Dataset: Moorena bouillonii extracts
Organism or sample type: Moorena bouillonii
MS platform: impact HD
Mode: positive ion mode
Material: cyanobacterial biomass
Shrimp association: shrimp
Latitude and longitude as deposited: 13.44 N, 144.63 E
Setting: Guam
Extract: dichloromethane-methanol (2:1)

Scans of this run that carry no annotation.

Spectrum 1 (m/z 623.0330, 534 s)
623.031:999
540.005:845
620.609:603
558.016:332
477.986:300
475.988:229
619.592:213
393.964:201
620.365:167
413.972:166
541.009:155
415.966:129
455.984:128
331.942:100
333.940:65
351.949:64
289.930:63
621.484:61

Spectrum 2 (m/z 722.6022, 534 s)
722.600:999
720.666:210
719.656:184
670.478:175
105.041:148
720.611:84
688.495:74
685.439:72
600.529:69
706.455:65
416.192:48
104.034:46
719.467:43
420.204:40
707.455:35
671.485:35
380.210:34
599.576:33

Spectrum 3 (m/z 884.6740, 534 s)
884.673:999
575.265:297
609.268:147
515.241:118
591.257:105
576.265:100
616.395:72
376.204:63
825.539:60
610.275:56
262.130:54
608.258:48
592.268:47
531.235:43
869.564:43
473.226:38
593.276:38
611.256:38

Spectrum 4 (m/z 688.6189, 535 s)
688.618:999
652.410:220
654.407:162
686.679:142
685.668:125
653.410:83
686.604:74
685.435:66
686.436:64
655.411:61
330.304:37
601.526:33
618.538:33
406.316:31
599.576:31
685.591:30
656.404:29
600.529:26

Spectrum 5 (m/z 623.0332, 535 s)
623.031:999
540.004:786
620.612:595
477.986:325
558.018:236
619.596:178
475.988:169
455.984:167
415.965:132
393.962:115
541.008:99
413.975:98
620.368:77
105.041:72
619.362:61
331.941:57
333.940:57
289.929:56

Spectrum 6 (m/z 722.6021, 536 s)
722.602:999
719.659:231
720.659:199
105.043:127
670.480:89
104.033:75
688.496:72
720.574:70
685.435:63
671.483:59
706.471:35
672.480:29
380.180:29
718.653:28
418.186:28
708.456:26
719.461:25
416.187:25

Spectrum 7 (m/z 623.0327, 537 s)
540.004:999
623.032:964
620.611:645
477.985:316
558.013:270
619.596:254
475.991:193
393.965:151
541.007:133
455.981:129
413.971:125
620.369:104
331.945:103
379.164:97
415.964:86
373.954:62
289.934:56
267.929:54

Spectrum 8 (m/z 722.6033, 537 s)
722.601:999
719.659:235
720.661:149
105.041:105
670.486:95
720.596:88
104.033:63
671.482:60
719.578:56
685.431:43
601.526:37
688.493:34
599.571:34
672.477:33
600.540:30
718.645:30
706.456:28
396.217:20

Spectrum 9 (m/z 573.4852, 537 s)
570.597:999
571.601:566
573.484:359
277.202:46
570.501:40
319.249:32
571.511:30
571.449:30

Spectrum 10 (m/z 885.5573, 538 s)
885.559:999
575.265:179
609.270:122
591.259:111
576.268:66
608.268:62
610.271:58
515.239:50
531.235:39
592.263:34
539.240:32
607.251:27
825.535:25
651.313:23
459.214:21
633.318:21
616.391:21
827.541:19

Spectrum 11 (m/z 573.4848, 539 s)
570.597:999
573.485:522
571.601:474
570.518:49
346.337:44
571.502:34
502.496:34
319.250:34
535.267:30

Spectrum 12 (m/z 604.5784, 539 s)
604.579:999
182.098:281
602.582:263
601.637:85
601.607:76
105.041:51
601.562:51
601.477:45
154.101:41
324.316:40
320.211:35
183.102:34
137.108:29
464.404:21
380.325:19
195.082:19
292.212:18
322.294:18

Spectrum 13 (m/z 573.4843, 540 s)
570.596:999
571.600:508
573.485:411
105.042:64
346.339:39
319.247:37
570.465:35

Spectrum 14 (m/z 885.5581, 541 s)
885.559:999
609.269:154
591.258:151
592.262:102
575.265:82
593.272:60
610.271:53
531.235:38
825.533:33
607.260:31
262.128:30
608.264:28
651.318:25
547.268:21
548.276:21
870.571:20
576.267:20
869.571:18

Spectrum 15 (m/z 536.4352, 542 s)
534.501:999
145.077:329
171.097:327
105.043:278
157.079:261
159.094:253
107.057:249
147.093:236
119.058:215
183.097:207
444.369:204
209.114:191
121.074:189
123.091:177
310.336:161
173.114:149
197.115:145
211.131:138

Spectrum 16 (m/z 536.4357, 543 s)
534.502:999
145.077:519
133.077:419
157.078:413
211.131:353
177.144:349
197.114:310
119.058:292
159.095:284
444.371:281
171.094:271
147.094:264
121.073:256
143.063:245
105.042:225
161.109:224
175.127:201
183.095:201

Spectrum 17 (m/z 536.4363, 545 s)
534.503:999
133.076:589
185.113:531
119.059:521
145.078:508
444.373:465
147.093:438
157.079:434
159.095:400
161.111:400
177.144:390
105.041:386
183.097:377
171.096:376
197.113:350
175.127:348
143.061:316
173.113:303

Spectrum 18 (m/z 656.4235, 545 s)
618.447:999
654.425:532
619.451:454
654.657:435
620.445:407
656.420:351
621.448:174
653.580:122
105.042:51
571.548:48
622.456:43
387.327:33
653.516:32

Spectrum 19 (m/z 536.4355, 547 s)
534.500:999
119.059:975
147.094:806
133.076:764
145.077:690
157.079:665
171.097:643
444.369:623
185.113:584
105.042:560
209.115:536
159.094:532
121.075:526
177.144:418
95.055:400
175.128:395
197.115:371
183.097:365

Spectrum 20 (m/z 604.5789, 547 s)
604.578:999
182.099:469
602.581:225
320.211:116
154.102:106
601.630:93
602.524:76
601.558:60
126.029:57
462.389:43
464.405:40
152.084:39
601.506:32
324.322:27
292.215:26
155.102:23
105.042:23
322.301:22

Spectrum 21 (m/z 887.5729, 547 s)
887.574:999
609.270:815
885.559:491
591.260:415
610.273:313
884.671:228
575.266:199
885.680:189
592.262:187
608.261:187
547.265:163
539.240:141
607.257:138
549.257:106
576.268:69
870.570:68
531.252:62
559.235:54

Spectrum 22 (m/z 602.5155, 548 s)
182.098:999
600.554:242
602.524:239
600.606:216
154.101:206
599.586:202
320.212:164
599.631:163
462.390:159
126.029:129
599.499:117
463.397:109
95.055:97
183.102:88
292.217:86
600.499:80
105.041:60
322.302:60

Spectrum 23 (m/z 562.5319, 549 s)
562.533:999
559.564:129
560.519:107
560.577:82
105.041:49
559.503:40
560.394:29
283.200:24
559.399:21
197.059:20
559.455:19
121.076:19
282.270:19
311.337:19
123.015:19
239.237:17
90.945:17
247.227:17

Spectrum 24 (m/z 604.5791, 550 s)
604.578:999
182.098:742
602.584:295
154.101:181
126.029:147
183.100:133
320.212:118
602.515:101
601.561:77
462.387:66
105.041:65
601.626:55
111.089:54
322.297:50
463.400:46
570.476:46
464.406:44
95.054:34

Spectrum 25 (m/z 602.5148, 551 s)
182.098:999
600.599:243
600.562:209
599.597:206
154.100:159
126.029:147
183.103:97
320.210:91
292.218:89
105.041:79
462.392:75
599.485:61
570.468:58
111.089:58
463.394:55
152.084:52
464.400:47
123.091:43

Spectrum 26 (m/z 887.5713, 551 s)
887.571:999
609.271:888
591.262:824
885.556:744
610.271:363
608.264:351
607.250:344
575.264:294
592.259:209
885.680:184
884.676:159
549.246:158
576.271:158
531.239:137
547.268:133
547.228:127
548.235:112
611.275:100

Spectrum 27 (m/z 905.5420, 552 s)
627.237:999
628.237:384
905.542:376
607.256:328
629.233:291
886.566:284
567.220:268
887.565:264
626.231:202
608.260:199
536.238:199
609.267:173
630.241:122
537.243:122
888.564:97
569.214:96
625.267:93
555.230:93

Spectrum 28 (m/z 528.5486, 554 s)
528.548:999
526.530:101
283.250:38
458.470:32
105.043:24
459.482:23
123.017:20
177.066:20
265.088:16
255.105:16

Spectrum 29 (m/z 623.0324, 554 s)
623.032:999
540.004:945
558.016:332
477.987:328
620.611:278
393.965:259
475.990:187
455.984:180
331.945:143
415.967:142
413.972:132
541.005:95
619.600:95
289.931:72
351.950:69
457.978:68
620.528:59
290.917:54

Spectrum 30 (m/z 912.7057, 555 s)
912.706:999
909.548:47
910.701:47
616.388:47
262.128:46
639.285:45
503.307:41
885.557:39
631.261:38
239.075:33
672.518:33
579.251:31
555.240:31
630.237:24
799.618:24
376.199:23
607.262:19
617.402:19

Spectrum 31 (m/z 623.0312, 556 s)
623.031:999
540.004:932
477.984:321
558.015:314
393.963:227
475.990:218
620.609:214
455.984:198
413.971:129
415.967:117
331.944:110
541.005:95
289.932:57
351.952:53
291.925:51
619.595:50
333.941:49
457.980:49

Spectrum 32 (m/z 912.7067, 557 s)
912.705:999
262.126:52
909.552:44
616.392:39
376.205:34
503.300:34
910.692:30
631.238:26
224.148:25
607.247:24
630.245:23
672.512:22
639.298:19
479.270:18
555.240:18
629.238:15
517.372:15
885.561:15

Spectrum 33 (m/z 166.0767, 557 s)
124.061:999
107.032:122
123.064:103
83.028:86
125.056:71
79.022:65
109.047:50

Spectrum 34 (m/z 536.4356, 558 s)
119.059:999
444.371:962
171.096:767
157.079:704
133.076:701
147.093:618
197.114:612
145.077:593
159.095:587
161.111:570
105.042:553
185.113:539
183.098:538
121.075:492
209.115:479
177.144:465
211.130:464
175.128:450

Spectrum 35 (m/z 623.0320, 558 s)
623.032:999
540.004:842
477.986:318
558.015:278
393.964:189
475.991:162
455.984:153
415.969:128
620.610:116
413.970:116
541.007:98
331.945:81
457.979:57
351.953:53
619.597:48
559.020:47
289.932:47
353.944:45

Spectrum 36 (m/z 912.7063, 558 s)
912.705:999
262.129:55
616.389:46
224.150:32
617.396:26
909.552:24
607.249:24
503.305:22
639.286:21
672.525:20
910.557:20
479.271:19
376.201:18
799.623:18
910.694:16
579.268:15
631.232:14
885.550:13

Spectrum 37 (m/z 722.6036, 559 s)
722.601:999
719.656:322
720.661:228
105.042:144
104.033:82
599.577:57
600.537:49
719.568:41
720.470:31
685.430:31
686.436:28
706.474:26
670.477:23
718.650:22
719.471:22
602.525:21
671.481:20
601.525:18

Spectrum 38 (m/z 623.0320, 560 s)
623.033:999
540.004:862
477.985:330
558.015:267
475.990:200
455.982:185
393.963:169
413.972:127
415.965:123
620.607:98
331.945:95
541.008:84
351.953:79
289.934:53
478.986:50
333.940:48
457.978:45
559.018:44

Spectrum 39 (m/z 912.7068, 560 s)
912.706:999
262.126:93
376.202:42
616.401:42
503.307:36
672.525:27
607.258:27
639.262:25
799.619:23
224.148:22
910.687:18
630.229:16
579.272:16
885.556:16
910.761:16
617.395:16
479.273:15
504.320:15

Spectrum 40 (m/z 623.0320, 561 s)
623.032:999
540.004:829
477.985:317
558.016:279
393.964:192
475.990:188
455.983:164
415.967:109
331.946:108
413.971:104
541.010:95
351.952:82
620.608:58
457.979:52
373.958:44
289.934:43
478.984:37
290.916:36

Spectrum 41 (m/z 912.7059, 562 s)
912.705:999
262.128:72
616.400:70
503.307:46
224.148:36
909.554:27
672.518:27
799.629:26
639.284:24
630.236:24
617.392:23
376.204:22
631.227:21
479.274:18
885.569:17
910.549:16
673.524:16
555.236:16

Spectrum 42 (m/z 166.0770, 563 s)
124.061:999
107.032:148
125.062:125
83.028:106
164.095:68
148.064:66
109.048:55
66.996:44
123.054:41
108.018:32
164.122:32

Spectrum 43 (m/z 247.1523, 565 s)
124.060:999
148.063:275
165.093:152
125.063:118
206.123:46
136.063:41
107.031:41
134.075:36
83.029:35
190.113:34
190.091:32
245.192:31

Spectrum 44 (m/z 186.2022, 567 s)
186.202:999
74.063:101
120.059:52
149.070:52

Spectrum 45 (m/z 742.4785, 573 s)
420.210:999
456.185:639
458.182:348
422.202:253
421.210:198
457.189:148
460.180:83
459.190:79
216.909:77
158.941:59
200.933:58
740.735:57
423.204:49
739.626:46
740.635:41
740.563:39
226.936:37
310.337:36

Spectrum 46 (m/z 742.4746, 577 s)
420.207:999
456.183:620
458.183:463
422.204:346
421.211:245
457.186:166
460.176:131
459.191:107
740.610:90
740.723:87
423.216:59
105.040:47
739.647:47

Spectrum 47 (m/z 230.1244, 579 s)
230.123:999
124.061:631
107.033:299
149.060:244
148.064:234
150.936:84
189.094:73
118.939:69
117.932:62
160.074:60
137.941:54
82.033:52

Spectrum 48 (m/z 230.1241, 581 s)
230.124:999
124.061:771
107.032:405
149.059:207
118.941:180
148.065:163
120.939:117
150.061:102
100.928:95
119.949:80
172.067:73
150.933:71
164.887:66
189.095:60
190.099:57
116.924:56
108.032:55
125.065:53

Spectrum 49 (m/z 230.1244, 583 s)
230.125:999
124.062:641
148.063:259
149.060:255
107.032:220
118.941:175
189.092:88
116.924:66
122.938:64
119.941:59
128.938:57
150.933:53
142.956:53
141.959:50
125.064:49

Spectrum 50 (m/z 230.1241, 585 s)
230.125:999
124.060:688
107.032:324
118.940:283
148.064:209
149.058:178
189.096:132
128.938:96
108.035:77
134.937:72
117.932:71
116.925:68
167.928:60
149.916:58
119.934:52
145.958:48

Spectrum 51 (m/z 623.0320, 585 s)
623.032:999
540.004:893
477.986:332
558.015:297
475.990:201
393.965:176
455.983:172
413.972:126
415.967:121
331.943:113
541.007:97
351.952:70
289.932:60
457.979:48
478.985:45
269.924:45
353.947:44
290.915:40

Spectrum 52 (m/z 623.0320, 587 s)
623.031:999
540.004:888
477.986:326
558.016:294
393.964:192
475.990:187
455.984:157
415.967:120
413.971:113
331.945:104
541.007:88
351.951:72
289.931:59
457.979:53
395.959:41
353.948:39
269.923:38
478.981:36

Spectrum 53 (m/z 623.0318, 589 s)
623.032:999
540.004:913
477.986:341
558.016:294
393.965:200
475.990:190
455.983:176
415.966:125
413.972:120
331.944:106
541.006:91
351.950:73
289.932:65
457.979:63
373.957:41
353.947:41
269.923:39
478.983:39

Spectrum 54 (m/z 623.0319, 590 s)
623.032:999
540.004:849
477.985:312
558.015:271
393.965:198
475.990:183
455.983:166
413.971:126
415.968:122
331.944:106
541.007:89
351.952:75
457.978:53
289.931:53
269.923:41
353.947:38
559.016:38
291.927:37

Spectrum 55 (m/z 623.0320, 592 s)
623.032:999
540.004:867
477.986:314
558.015:266
393.964:203
475.989:201
455.983:176
413.971:129
415.966:124
331.944:104
541.007:90
351.951:71
289.931:62
457.978:53
353.948:47
478.985:38
290.916:37
395.960:37
